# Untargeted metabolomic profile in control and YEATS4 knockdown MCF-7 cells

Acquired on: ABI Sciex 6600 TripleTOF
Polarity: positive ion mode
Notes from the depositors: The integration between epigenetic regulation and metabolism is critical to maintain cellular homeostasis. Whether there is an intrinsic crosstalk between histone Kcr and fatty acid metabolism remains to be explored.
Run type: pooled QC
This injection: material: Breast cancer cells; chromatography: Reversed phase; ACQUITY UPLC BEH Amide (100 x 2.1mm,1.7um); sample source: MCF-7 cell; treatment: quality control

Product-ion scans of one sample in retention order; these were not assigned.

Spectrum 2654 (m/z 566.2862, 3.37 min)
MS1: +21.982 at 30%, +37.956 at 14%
* 465.0391, 4
* 393.2365, 2
* 376.2049, 2
* 333.0034, 2
* 321.1471, 2
* 291.0820, 100
* 276.1420, 4
* 246.1490, 2
* 159.0345, 17
* 120.0863, 2

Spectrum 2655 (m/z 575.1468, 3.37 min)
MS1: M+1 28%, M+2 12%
* 470.9280, 3
* 307.0555, 100
* 175.0094, 8

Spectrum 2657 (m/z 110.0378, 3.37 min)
* 103.8877, 29
* 102.1191, 29
* 101.0822, 33
* 93.9610, 29
* 93.0464, 100
* 91.0455, 29
* 86.9687, 29
* 82.9124, 29
* 82.0534, 33
* 81.9388, 29
* 81.0495, 33
* 75.9157, 29
* 75.0269, 33
* 74.0151, 29
* 73.9124, 29
* 70.0695, 29
* 68.0596, 29
* 66.0366, 33
* 64.0858, 29
* 60.9853, 29
* 59.0550, 29
* 56.9508, 29
* 56.0519, 29
* 54.9807, 29
* 54.0613, 29
* 51.9263, 29
* 49.9623, 29
* 44.9020, 29

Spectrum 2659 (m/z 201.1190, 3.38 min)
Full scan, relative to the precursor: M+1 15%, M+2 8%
* 150.8725, 3
* 147.9727, 3
* 146.9522, 4
* 146.0863, 3
* 145.8147, 3
* 142.0347, 4
* 141.0466, 4
* 128.9675, 8
* 124.0267, 4
* 118.9401, 4
* 116.9879, 8
* 115.9187, 4
* 111.0074, 16
* 104.9994, 4
* 101.9473, 4
* 101.0059, 8
* 99.9789, 33
* 98.9767, 100
* 97.0774, 12
* 86.9936, 4
* 82.9994, 12
* 76.9663, 4
* 71.9537, 8
* 60.9327, 4
* 58.9956, 4
* 56.9667, 4
* 55.9951, 4
* 54.9900, 8

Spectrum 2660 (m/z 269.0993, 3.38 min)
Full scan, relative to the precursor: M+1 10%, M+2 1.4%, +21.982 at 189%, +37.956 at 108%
* 137.0512, 100

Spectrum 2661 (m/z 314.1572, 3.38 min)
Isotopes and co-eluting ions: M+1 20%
* 137.0495, 100

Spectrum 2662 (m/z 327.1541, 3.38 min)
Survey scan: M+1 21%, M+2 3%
* 137.0495, 18
* 98.9879, 4
* 59.0615, 100
* 42.0338, 8

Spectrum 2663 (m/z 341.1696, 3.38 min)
* 280.9785, 4
* 258.9791, 10
* 256.9341, 4
* 242.0037, 6
* 241.2413, 2
* 240.9773, 2
* 232.9858, 2
* 216.9369, 2
* 214.9584, 34
* 212.1285, 2
* 198.9869, 2
* 196.9502, 4
* 195.9751, 2
* 176.1528, 2
* 172.9499, 6
* 156.9290, 2
* 154.9406, 6
* 141.0149, 2
* 137.9889, 2
* 137.0446, 4
* 135.8987, 2
* 112.9227, 2
* 100.9748, 4
* 98.9795, 2
* 75.0598, 2
* 73.0774, 100
* 59.0604, 32
* 56.0508, 10

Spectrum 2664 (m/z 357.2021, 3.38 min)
* 296.9497, 3
* 274.9476, 3
* 258.9633, 3
* 257.9827, 3
* 256.9746, 5
* 214.9564, 4
* 159.0328, 3
* 137.0512, 25
* 98.9781, 5
* 89.1102, 64
* 73.0786, 3
* 72.0825, 100

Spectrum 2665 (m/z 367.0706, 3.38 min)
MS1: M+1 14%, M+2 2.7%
* 256.9724, 3
* 244.1664, 3
* 235.0216, 100
* 193.0176, 3
* 176.1565, 3
* 174.9982, 44
* 137.0479, 52
* 99.0941, 7
* 98.9781, 19
* 89.1088, 5
* 72.0825, 5

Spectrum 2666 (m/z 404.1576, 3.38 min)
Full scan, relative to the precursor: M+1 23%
* 256.7269, 2
* 235.0238, 4
* 137.0512, 100
* 136.0658, 67

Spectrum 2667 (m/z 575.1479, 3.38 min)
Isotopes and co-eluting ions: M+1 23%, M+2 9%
* 307.0580, 100
* 175.0056, 8
* 137.0495, 3

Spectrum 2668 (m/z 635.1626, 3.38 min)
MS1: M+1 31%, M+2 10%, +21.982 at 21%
* 635.1619, 20
* 546.0861, 4
* 539.8608, 4
* 530.7986, 4
* 526.6429, 4
* 514.9050, 4
* 513.0157, 4
* 503.1418, 4
* 502.9370, 4
* 470.9341, 8
* 461.1257, 8
* 451.5341, 4
* 450.8683, 4
* 443.0928, 41
* 439.1081, 4
* 385.0858, 8
* 375.0854, 4
* 370.9949, 4
* 368.0233, 4
* 367.0695, 61
* 311.0406, 22
* 307.0555, 100
* 294.1351, 8
* 283.9143, 4
* 235.0173, 74
* 205.1517, 4
* 175.0112, 4
* 80.0669, 4

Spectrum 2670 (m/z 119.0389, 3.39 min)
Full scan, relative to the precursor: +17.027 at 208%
* 119.0382, 100
* 115.8597, 43
* 112.9332, 43
* 111.1126, 43
* 109.0292, 43
* 106.9990, 43
* 104.0583, 43
* 101.8651, 43
* 98.1228, 43
* 92.0284, 50
* 89.0120, 43
* 81.8841, 43
* 77.9707, 43
* 77.0144, 50
* 76.0333, 43
* 71.9394, 43
* 70.9440, 43
* 68.9599, 43
* 66.9891, 43
* 65.0150, 50
* 62.9188, 43
* 61.9306, 43
* 61.0128, 50
* 59.0539, 100
* 54.0003, 43
* 44.0529, 43
* 40.0194, 43

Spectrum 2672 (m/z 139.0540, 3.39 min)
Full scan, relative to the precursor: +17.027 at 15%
* 137.0495, 100
* 121.0492, 5
* 120.0185, 11
* 119.0382, 41
* 112.0478, 5
* 111.0311, 5
* 110.0382, 61
* 107.0702, 5
* 97.0926, 5
* 95.0622, 5
* 94.0427, 32
* 93.0505, 5
* 92.0271, 16
* 83.0237, 5
* 82.0445, 29
* 70.0284, 5
* 69.0428, 5
* 67.0328, 11
* 66.0458, 5
* 65.0196, 5
* 59.0777, 5
* 56.9657, 91
* 56.0172, 5
* 55.0286, 21
* 54.9005, 5
* 50.8954, 5
* 46.0154, 5
* 43.0291, 5

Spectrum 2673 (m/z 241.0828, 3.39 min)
* 154.0480, 4
* 98.9781, 100

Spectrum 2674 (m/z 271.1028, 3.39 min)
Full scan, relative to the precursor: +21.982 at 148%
* 186.8932, 2
* 139.0525, 29
* 138.0517, 35
* 137.0495, 100
* 98.9767, 21

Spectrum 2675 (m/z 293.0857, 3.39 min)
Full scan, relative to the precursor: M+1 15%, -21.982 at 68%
* 266.2256, 9
* 219.7986, 8
* 219.0721, 9
* 215.9507, 8
* 215.2387, 8
* 213.2516, 8
* 210.8817, 19
* 207.0240, 8
* 206.7753, 8
* 205.1014, 8
* 204.9525, 8
* 204.0963, 8
* 201.9876, 8
* 200.9882, 8
* 199.7667, 8
* 166.8719, 9
* 161.0328, 47
* 160.0321, 53
* 159.0292, 100
* 150.9364, 19
* 139.0525, 19
* 138.0533, 28
* 137.0512, 38
* 135.0040, 9
* 98.9767, 9
* 97.9962, 9
* 84.0835, 9
* 72.0753, 9

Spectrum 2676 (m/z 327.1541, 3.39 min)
* 137.0512, 5
* 98.9865, 4
* 59.0626, 100
* 42.0356, 6

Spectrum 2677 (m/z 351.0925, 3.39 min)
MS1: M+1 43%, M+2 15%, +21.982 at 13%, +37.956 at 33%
* 331.2975, 5
* 319.7484, 5
* 308.2437, 5
* 306.9718, 5
* 303.1206, 5
* 290.8830, 5
* 272.9170, 5
* 233.1252, 5
* 230.0903, 5
* 221.1362, 4
* 219.0471, 56
* 218.1308, 4
* 216.0168, 4
* 214.9481, 5
* 210.1579, 9
* 209.8544, 5
* 208.8803, 5
* 200.9444, 5
* 187.0277, 9
* 184.0529, 5
* 177.0137, 5
* 175.0521, 9
* 159.0204, 5
* 137.0430, 5
* 126.9803, 5
* 98.9879, 9
* 83.0621, 9
* 59.0615, 100

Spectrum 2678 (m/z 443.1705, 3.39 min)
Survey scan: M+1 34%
* 367.6567, 4
* 338.9539, 4
* 335.8381, 4
* 313.9572, 4
* 310.9612, 4
* 307.0481, 4
* 296.9618, 4
* 275.9178, 4
* 273.3281, 4
* 272.9170, 4
* 260.9663, 4
* 256.9702, 7
* 248.0223, 4
* 240.9991, 7
* 219.0450, 7
* 196.8457, 4
* 175.0782, 100
* 174.1181, 4
* 158.0754, 4
* 151.9360, 4
* 137.0512, 11
* 127.1007, 4
* 115.0368, 14
* 114.0531, 4
* 102.9730, 4
* 81.0685, 4
* 61.0391, 7
* 59.0669, 4

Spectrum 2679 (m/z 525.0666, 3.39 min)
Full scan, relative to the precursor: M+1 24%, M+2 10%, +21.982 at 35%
* 483.0424, 21
* 465.0452, 52
* 438.1015, 10
* 405.0143, 31
* 392.9467, 10
* 382.9404, 10
* 380.9738, 10
* 375.0092, 10
* 366.9591, 10
* 356.9994, 10
* 354.9709, 10
* 351.0103, 21
* 345.0014, 10
* 339.0186, 10
* 333.9196, 10
* 332.9982, 100
* 329.0019, 21
* 328.1154, 10
* 310.9489, 21
* 283.2777, 10
* 277.2758, 10
* 256.9702, 21
* 197.8901, 10
* 175.0782, 21
* 137.0495, 10
* 104.1027, 10
* 53.0308, 10
* 45.0736, 10

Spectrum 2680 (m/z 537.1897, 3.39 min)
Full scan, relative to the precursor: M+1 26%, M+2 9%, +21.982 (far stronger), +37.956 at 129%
* 137.0495, 100

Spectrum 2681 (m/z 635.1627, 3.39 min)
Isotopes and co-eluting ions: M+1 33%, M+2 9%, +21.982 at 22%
* 635.1619, 10
* 575.1429, 5
* 574.9744, 5
* 479.0692, 5
* 470.9310, 5
* 465.0785, 3
* 461.1136, 5
* 443.0869, 25
* 439.1022, 8
* 418.3819, 3
* 416.0280, 3
* 385.0830, 3
* 367.0695, 50
* 365.9314, 3
* 311.0455, 19
* 307.0457, 5
* 282.0656, 3
* 270.9679, 3
* 269.0996, 5
* 249.0348, 5
* 235.0216, 41
* 211.1471, 3
* 175.0075, 3
* 154.0410, 3
* 137.0479, 100
* 136.0642, 3
* 122.8417, 3
* 89.1221, 3

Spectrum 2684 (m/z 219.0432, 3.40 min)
* 187.0315, 4
* 177.0342, 4
* 175.0540, 12
* 174.0866, 4
* 160.0179, 4
* 159.1214, 4
* 158.9300, 12
* 158.0931, 4
* 157.0874, 4
* 154.9406, 4
* 153.9085, 4
* 151.0676, 4
* 148.1249, 4
* 147.0527, 4
* 146.0914, 4
* 145.0774, 4
* 144.9301, 4
* 136.9163, 4
* 131.0619, 4
* 120.0447, 4
* 116.9909, 4
* 112.9272, 8
* 98.9767, 100
* 85.0787, 4
* 76.9317, 4
* 68.0492, 4
* 56.9636, 4
* 54.9869, 8

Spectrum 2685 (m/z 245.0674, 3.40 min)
* 187.0238, 5
* 179.0915, 5
* 170.0256, 5
* 167.0862, 4
* 166.9464, 4
* 165.1246, 4
* 165.0018, 4
* 162.9916, 5
* 162.8463, 4
* 161.9848, 10
* 160.0392, 4
* 157.9182, 4
* 157.0452, 5
* 143.0969, 5
* 142.0331, 78
* 137.8767, 5
* 120.9642, 5
* 114.0396, 27
* 108.0497, 5
* 102.9701, 100
* 102.0126, 10
* 101.0087, 10
* 98.9809, 5
* 97.0123, 5
* 84.0474, 5
* 80.0505, 44
* 68.0468, 5
* 58.9956, 5

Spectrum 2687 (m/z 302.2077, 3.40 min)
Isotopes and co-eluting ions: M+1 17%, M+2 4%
* 302.2111, 7
* 260.9663, 9
* 257.1256, 4
* 256.9859, 4
* 243.9907, 4
* 242.0037, 4
* 240.9904, 4
* 218.9556, 4
* 172.9536, 6
* 128.1119, 7
* 123.1206, 24
* 102.9730, 4
* 102.0936, 100
* 98.9753, 23
* 84.0809, 6
* 81.0710, 7
* 67.0558, 4
* 62.0601, 6
* 59.0604, 4

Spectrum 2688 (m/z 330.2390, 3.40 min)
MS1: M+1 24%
* 330.2394, 34
* 321.3738, 9
* 270.0942, 9
* 253.1322, 9
* 228.9023, 9
* 227.1092, 9
* 204.0401, 17
* 194.8945, 7
* 193.9559, 7
* 193.7974, 7
* 185.0017, 9
* 151.1195, 9
* 145.0571, 9
* 144.1006, 9
* 137.0495, 26
* 133.1035, 17
* 123.1175, 26
* 109.1070, 26
* 103.0771, 9
* 102.0950, 17
* 98.9781, 17
* 93.0735, 9
* 85.0308, 100
* 83.0878, 9
* 81.0735, 17
* 67.0558, 26
* 61.0600, 9
* 60.0571, 17

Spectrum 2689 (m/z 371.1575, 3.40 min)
* 313.0614, 12
* 281.0610, 12
* 270.9355, 12
* 270.1034, 12
* 257.1234, 10
* 256.9724, 12
* 239.0135, 23
* 221.0505, 12
* 214.0240, 12
* 176.8940, 12
* 171.0019, 12
* 137.0495, 98
* 129.0585, 96
* 127.1054, 12
* 111.0533, 23
* 109.1011, 12
* 103.0614, 47
* 102.0680, 12
* 101.0610, 58
* 86.0981, 100
* 85.0295, 23
* 72.0706, 12
* 67.0351, 12
* 61.0413, 12
* 60.0604, 12
* 59.0647, 12
* 57.0707, 12
* 41.0420, 12

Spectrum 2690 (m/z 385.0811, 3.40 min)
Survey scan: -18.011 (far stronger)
* 337.6717, 20
* 316.9575, 20
* 282.9750, 20
* 269.1526, 17
* 266.0032, 17
* 264.7486, 17
* 263.9101, 17
* 262.9361, 17
* 261.9548, 17
* 260.9618, 17
* 260.0227, 17
* 258.9384, 17
* 256.9702, 20
* 253.0003, 17
* 252.1092, 17
* 242.9929, 20
* 239.0091, 20
* 235.0238, 60
* 210.9797, 20
* 138.0434, 20
* 137.0512, 60
* 129.0617, 20
* 117.9246, 20
* 117.0700, 100
* 103.1000, 20
* 72.0837, 20
* 60.0582, 20
* 50.8944, 20

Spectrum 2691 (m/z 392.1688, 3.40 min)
* 350.8813, 3
* 319.9595, 3
* 294.2508, 3
* 272.0841, 3
* 265.8038, 2
* 262.9726, 2
* 262.7629, 2
* 259.9752, 2
* 259.0628, 2
* 258.9113, 2
* 256.9837, 3
* 250.8745, 3
* 237.0555, 6
* 235.0195, 3
* 231.0421, 3
* 219.0430, 55
* 187.0277, 6
* 175.0558, 3
* 150.0347, 3
* 149.0260, 6
* 137.1713, 3
* 137.0495, 100
* 133.0532, 3
* 127.1007, 3
* 124.0627, 3
* 107.0542, 6
* 86.0967, 6
* 70.0707, 6

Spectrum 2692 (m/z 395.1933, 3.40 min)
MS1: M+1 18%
* 127.1022, 100
* 110.0736, 7
* 85.0761, 13

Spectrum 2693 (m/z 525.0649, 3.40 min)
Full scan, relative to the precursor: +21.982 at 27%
* 483.0547, 13
* 465.0482, 33
* 405.0199, 20
* 392.9495, 13
* 378.9877, 7
* 356.9940, 7
* 351.0103, 7
* 345.0119, 7
* 332.9905, 86
* 329.0070, 7
* 323.0034, 7
* 290.9693, 7
* 287.1320, 7
* 282.9939, 7
* 268.9728, 7
* 257.2315, 7
* 257.1031, 7
* 256.9746, 13
* 256.1058, 7
* 209.1526, 7
* 133.0889, 7
* 127.1022, 100
* 110.0721, 7
* 92.0473, 7
* 88.0929, 7
* 85.0787, 13
* 83.9405, 7
* 75.9892, 7

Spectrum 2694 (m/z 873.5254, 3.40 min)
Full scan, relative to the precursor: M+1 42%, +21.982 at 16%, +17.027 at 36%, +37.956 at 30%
* 855.0168, 19
* 782.4865, 19
* 742.4382, 19
* 708.4193, 19
* 700.2140, 19
* 671.0707, 19
* 646.6465, 19
* 634.4466, 16
* 632.8829, 16
* 632.5224, 16
* 629.5146, 16
* 626.1974, 16
* 625.0901, 16
* 617.2338, 19
* 547.4926, 100
* 498.1671, 19
* 468.3970, 19
* 465.0179, 19
* 377.0886, 19
* 372.7239, 19
* 364.2317, 19
* 343.6923, 19
* 333.0110, 19
* 285.1233, 19
* 172.9943, 19
* 140.0370, 19
* 137.1055, 19
* 48.0148, 19

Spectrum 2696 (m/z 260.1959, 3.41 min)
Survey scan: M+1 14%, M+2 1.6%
* 144.1074, 3
* 98.9781, 5
* 85.0321, 100
* 71.0861, 2
* 60.0822, 6

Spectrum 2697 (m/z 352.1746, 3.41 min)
* 220.0508, 5
* 201.1137, 4
* 137.0479, 10
* 98.9837, 5
* 85.0308, 100
* 84.0809, 15
* 60.0800, 4
* 59.0615, 4

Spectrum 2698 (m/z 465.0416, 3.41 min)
* 350.9971, 22
* 332.9905, 100
* 323.0059, 22
* 307.0555, 32
* 293.0875, 11
* 291.9914, 11
* 288.3431, 11
* 286.9868, 11
* 286.7964, 11
* 280.9526, 11
* 280.2158, 11
* 259.0153, 11
* 247.1024, 11
* 241.0013, 11
* 230.9224, 11
* 221.2261, 11
* 220.0446, 11
* 212.1244, 22
* 211.0307, 11
* 206.1574, 11
* 197.1770, 11
* 196.0735, 11
* 178.0829, 11
* 175.0075, 11
* 170.0549, 11
* 159.0292, 11
* 150.1243, 11
* 137.0463, 22

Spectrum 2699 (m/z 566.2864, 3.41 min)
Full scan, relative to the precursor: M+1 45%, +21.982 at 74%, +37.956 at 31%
* 528.2341, 9
* 483.0485, 9
* 465.0421, 42
* 449.2137, 9
* 405.0199, 14
* 393.2337, 18
* 393.0108, 9
* 376.2076, 18
* 359.1747, 9
* 348.7942, 9
* 338.1652, 14
* 333.0034, 14
* 321.1421, 14
* 316.2823, 9
* 298.1036, 9
* 291.0844, 9
* 276.1467, 89
* 259.1103, 9
* 248.1485, 9
* 246.1578, 27
* 229.1214, 18
* 228.1439, 35
* 165.1120, 9
* 163.0364, 5
* 159.0274, 5
* 150.0485, 5
* 120.0816, 100
* 101.0737, 9

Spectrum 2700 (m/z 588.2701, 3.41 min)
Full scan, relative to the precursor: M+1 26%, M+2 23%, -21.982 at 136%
* 588.2670, 100
* 572.0430, 6
* 559.8834, 6
* 546.0762, 6
* 489.1898, 12
* 465.0512, 6
* 462.8808, 6
* 396.0031, 6
* 361.1431, 6
* 351.0103, 3
* 346.1823, 3
* 338.1626, 3
* 333.9889, 3
* 332.9905, 6
* 331.3129, 3
* 304.2839, 3
* 291.0772, 3
* 276.1397, 3
* 251.2419, 3
* 228.1227, 3
* 225.8148, 3
* 221.2595, 3
* 219.1761, 3
* 211.1165, 3
* 205.1537, 3
* 197.2264, 3
* 194.9181, 3
* 120.0847, 6

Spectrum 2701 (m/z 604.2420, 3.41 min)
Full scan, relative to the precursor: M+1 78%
* 604.2446, 100
* 588.2806, 55
* 487.1498, 18
* 458.9163, 18
* 448.1688, 18
* 440.8827, 18
* 431.2395, 18
* 430.1224, 18
* 423.8238, 18
* 401.9824, 18
* 400.4454, 18
* 370.9245, 18
* 344.8057, 18
* 336.1524, 18
* 335.0916, 18
* 310.2256, 18
* 292.0875, 18
* 291.0796, 18
* 272.9681, 18
* 263.1754, 18
* 230.8370, 18
* 215.9445, 18
* 207.1069, 18
* 192.9434, 18
* 160.1477, 18
* 159.0327, 18
* 129.9557, 18
* 97.0026, 18

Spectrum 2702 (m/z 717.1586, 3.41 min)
* 657.1239, 100
* 604.2307, 100
* 525.0927, 100
* 506.5711, 100
* 465.0694, 100
* 449.0677, 100
* 434.4586, 50
* 430.0000, 50
* 422.1560, 50
* 413.2579, 100
* 406.8944, 50
* 331.3027, 50
* 320.3367, 50
* 316.9225, 50
* 296.0592, 50
* 285.0355, 50
* 283.1831, 50
* 282.6938, 50
* 282.0585, 50
* 233.2776, 50
* 229.7706, 50
* 215.1418, 50
* 198.2402, 50
* 196.1168, 50
* 184.0796, 50
* 177.1203, 50
* 174.0921, 50
* 166.9100, 50

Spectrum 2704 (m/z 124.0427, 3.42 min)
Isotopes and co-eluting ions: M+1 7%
* 124.0424, 30
* 106.0344, 3
* 82.9994, 2
* 80.0518, 92
* 79.0440, 4
* 78.0364, 100
* 53.0400, 7
* 42.0356, 16

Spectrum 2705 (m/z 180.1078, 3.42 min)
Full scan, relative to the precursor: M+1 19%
* 180.1085, 40
* 165.0903, 8
* 137.1186, 8
* 135.1036, 8
* 134.1057, 12
* 125.0493, 8
* 124.0439, 32
* 120.0585, 4
* 111.0059, 4
* 108.0833, 100
* 106.0359, 8
* 97.9892, 4
* 96.0444, 4
* 94.0700, 8
* 93.0599, 19
* 92.0554, 4
* 83.0019, 8
* 80.0505, 31
* 79.0415, 4
* 78.0389, 57
* 68.0503, 4
* 67.0546, 4
* 57.0707, 8
* 56.9657, 32
* 53.0411, 4
* 52.0255, 8
* 45.0359, 15
* 42.0356, 4

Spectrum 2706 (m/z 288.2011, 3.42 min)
* 271.0674, 25
* 228.9065, 50
* 203.0556, 25
* 199.9455, 21
* 199.1772, 21
* 197.0192, 21
* 196.0853, 21
* 195.8197, 21
* 193.1093, 21
* 189.1304, 25
* 188.9082, 21
* 188.0399, 21
* 187.0315, 21
* 185.9471, 21
* 180.1085, 50
* 175.1079, 25
* 166.0143, 25
* 164.0824, 25
* 142.0464, 25
* 135.0872, 25
* 124.0533, 100
* 102.9587, 25
* 86.1033, 50
* 81.0444, 25
* 72.0813, 25
* 71.0896, 50
* 69.0673, 25
* 56.9614, 25

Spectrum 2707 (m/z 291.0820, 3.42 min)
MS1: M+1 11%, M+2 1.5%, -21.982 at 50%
* 159.0327, 100

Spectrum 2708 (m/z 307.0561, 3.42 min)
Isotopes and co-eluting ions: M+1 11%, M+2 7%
* 307.0604, 7
* 257.9759, 4
* 256.9701, 4
* 243.0235, 7
* 228.0547, 4
* 225.0214, 72
* 208.7828, 4
* 207.1918, 3
* 206.0323, 4
* 205.0873, 3
* 204.8660, 4
* 203.1958, 3
* 202.9394, 3
* 201.0081, 3
* 200.0111, 3
* 197.1849, 4
* 183.0057, 4
* 181.0244, 15
* 175.0075, 21
* 164.9892, 4
* 160.9044, 4
* 159.8952, 4
* 159.0345, 100
* 154.1753, 4
* 148.0958, 4
* 145.0266, 4
* 98.9725, 4
* 94.0468, 4

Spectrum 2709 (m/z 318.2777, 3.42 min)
* 318.2773, 100
* 300.2792, 40
* 260.9050, 20
* 257.9668, 20
* 256.9724, 80
* 248.8196, 20
* 241.0012, 40
* 236.9235, 20
* 225.0257, 20
* 218.2699, 20
* 216.9493, 20
* 200.9682, 20
* 192.9238, 20
* 183.1921, 20
* 174.9944, 20
* 172.9591, 20
* 158.9991, 20
* 154.9371, 20
* 148.0838, 20
* 147.0851, 20
* 123.1206, 20
* 113.0676, 20
* 102.0950, 20
* 99.9817, 20
* 98.9781, 60
* 88.0810, 20
* 51.0409, 20
* 41.0429, 20

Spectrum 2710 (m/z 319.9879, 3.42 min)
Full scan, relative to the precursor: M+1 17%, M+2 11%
* 318.2698, 100
* 312.9295, 33
* 300.2548, 33
* 280.9596, 33
* 261.0980, 33
* 256.9769, 33
* 240.9969, 33
* 234.0638, 33
* 233.0072, 29
* 224.9962, 29
* 221.2030, 29
* 218.9535, 29
* 217.1501, 33
* 215.7586, 29
* 215.2428, 33
* 214.9604, 67
* 214.0383, 29
* 213.1634, 29
* 198.9749, 33
* 197.8822, 33
* 196.9501, 33
* 154.9424, 67
* 148.0855, 33
* 140.1351, 33
* 102.0396, 33
* 98.9864, 67
* 74.0236, 33
* 59.0485, 33

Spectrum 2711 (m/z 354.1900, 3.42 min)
* 285.9164, 20
* 275.1084, 20
* 271.9520, 20
* 263.1275, 20
* 256.9431, 20
* 236.0310, 20
* 225.0868, 20
* 222.0567, 40
* 214.9646, 20
* 212.9931, 20
* 194.9396, 20
* 167.9811, 20
* 154.9354, 20
* 152.0728, 60
* 147.9949, 20
* 140.9848, 40
* 139.0458, 20
* 137.0561, 20
* 130.0679, 20
* 107.0484, 20
* 98.9781, 40
* 87.0461, 20
* 86.0993, 100
* 85.0735, 20
* 84.9142, 40
* 70.0495, 20
* 59.0593, 20
* 43.0107, 40

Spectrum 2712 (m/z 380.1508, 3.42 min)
* 368.0771, 6
* 338.9900, 6
* 302.1353, 6
* 292.9937, 6
* 274.9802, 17
* 260.9958, 5
* 260.1995, 5
* 259.9796, 5
* 258.1565, 5
* 257.9826, 6
* 256.9746, 97
* 254.9039, 5
* 252.9332, 5
* 251.9039, 5
* 251.0860, 5
* 225.9056, 6
* 214.9378, 6
* 203.9557, 6
* 180.9960, 17
* 146.9215, 6
* 137.0495, 100
* 112.0656, 58
* 111.0577, 6
* 104.1056, 6
* 98.9766, 6
* 95.0621, 6
* 86.0980, 12
* 70.0401, 6

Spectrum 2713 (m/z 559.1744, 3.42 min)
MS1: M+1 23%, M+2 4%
* 291.0819, 100
* 159.0327, 41
